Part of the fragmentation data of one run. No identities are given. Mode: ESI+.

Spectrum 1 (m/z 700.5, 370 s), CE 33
[683.4, 1000]

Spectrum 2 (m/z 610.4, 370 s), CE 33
[261.2, 116], [262.2, 64], [313.3, 387], [314.3, 248], [335.3, 314], [336.4, 312], [355.1, 288], [573.7, 183]
[574.7, 598], [591.6, 460], [592.5, 1000], [593.5, 71]

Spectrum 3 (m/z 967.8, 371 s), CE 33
[521.5, 75], [681.6, 149], [683.5, 1000], [684.6, 254], [687.6, 440], [688.6, 122], [805.7, 73]

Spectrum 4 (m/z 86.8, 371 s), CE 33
[86.0, 94], [86.9, 1000]

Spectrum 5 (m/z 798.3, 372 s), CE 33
[459.5, 234], [460.5, 58], [495.5, 130], [519.6, 164], [520.6, 49], [523.6, 1000], [524.6, 392], [525.6, 53]
[537.6, 120], [551.7, 523], [552.6, 221], [601.7, 50], [618.8, 79], [619.5, 134], [761.6, 62], [779.0, 43]
[779.7, 56]

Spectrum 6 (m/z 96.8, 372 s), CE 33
[95.9, 1000], [96.8, 367]

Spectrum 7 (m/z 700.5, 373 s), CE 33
[429.3, 71], [683.3, 1000]

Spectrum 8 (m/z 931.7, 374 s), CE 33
[491.5, 70], [519.5, 41], [653.6, 1000], [654.5, 257], [681.6, 441], [682.7, 128], [769.7, 85]

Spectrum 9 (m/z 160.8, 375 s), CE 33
[127.8, 72], [128.9, 1000], [143.0, 105], [144.1, 59]

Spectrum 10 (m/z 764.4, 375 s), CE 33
[233.2, 56], [307.3, 127], [325.3, 189], [369.4, 87], [387.2, 125], [405.4, 127], [423.4, 318], [711.6, 75]
[729.5, 1000], [747.6, 60]

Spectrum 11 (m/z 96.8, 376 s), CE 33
[95.9, 1000], [97.0, 403]

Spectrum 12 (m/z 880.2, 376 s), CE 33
[563.5, 76], [576.9, 115], [577.7, 280], [578.6, 331], [579.6, 1000], [580.7, 126], [581.8, 81], [601.6, 225]
[602.7, 199], [603.8, 130], [604.7, 201], [605.7, 411], [606.7, 170], [607.7, 447], [608.7, 88], [860.7, 78]
[861.7, 178], [862.7, 104]

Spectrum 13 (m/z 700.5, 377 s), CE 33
[357.3, 78], [429.2, 131], [681.7, 46], [682.7, 112], [683.5, 1000]

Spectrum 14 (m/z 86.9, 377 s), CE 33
[86.1, 99], [86.9, 1000]

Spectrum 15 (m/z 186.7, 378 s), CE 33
[87.8, 66], [151.0, 54], [153.8, 179], [155.0, 294], [168.1, 195], [168.9, 1000], [170.1, 112]

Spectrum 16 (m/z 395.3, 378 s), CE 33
[153.0, 1000], [264.8, 252]

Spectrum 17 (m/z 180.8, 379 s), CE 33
[133.0, 588], [133.9, 1000], [135.0, 185], [147.9, 41], [148.9, 671], [162.1, 98], [163.0, 607]

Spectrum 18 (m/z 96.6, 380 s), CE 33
[95.9, 1000], [97.0, 772]

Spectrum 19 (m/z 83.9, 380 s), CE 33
[83.9, 1000]

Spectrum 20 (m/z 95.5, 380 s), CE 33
[94.9, 1000], [95.8, 900]

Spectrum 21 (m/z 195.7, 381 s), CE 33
[163.8, 1000], [181.8, 47]

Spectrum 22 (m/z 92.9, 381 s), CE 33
[59.9, 4], [80.9, 8], [92.8, 1000]

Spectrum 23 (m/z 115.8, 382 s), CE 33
[69.9, 44], [83.9, 1000], [96.8, 82], [115.9, 928]

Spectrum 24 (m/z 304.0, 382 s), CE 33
[199.1, 215], [270.9, 57], [285.4, 56], [286.3, 138], [286.9, 1000]

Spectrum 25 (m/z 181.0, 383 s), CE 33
[132.1, 53], [133.0, 674], [133.9, 1000], [135.0, 218], [148.0, 40], [148.9, 251], [161.9, 73], [163.0, 350]

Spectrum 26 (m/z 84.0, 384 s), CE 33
[83.9, 1000]

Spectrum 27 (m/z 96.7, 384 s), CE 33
[68.9, 11], [96.8, 1000]

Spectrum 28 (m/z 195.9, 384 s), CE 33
[163.9, 1000], [181.7, 40]

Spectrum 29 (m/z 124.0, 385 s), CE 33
[67.9, 90], [94.8, 95], [105.9, 59], [106.9, 1000], [123.9, 844]

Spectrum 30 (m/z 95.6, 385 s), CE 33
[94.8, 1000], [95.7, 986]

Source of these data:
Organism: Nicotiana tabacum
Strain: White Burley
Method: LC-MS positive ion mode, Thermo LTQ
Material: leaf
Dataset: M-CMV infected Nicotiana tabacum
Repository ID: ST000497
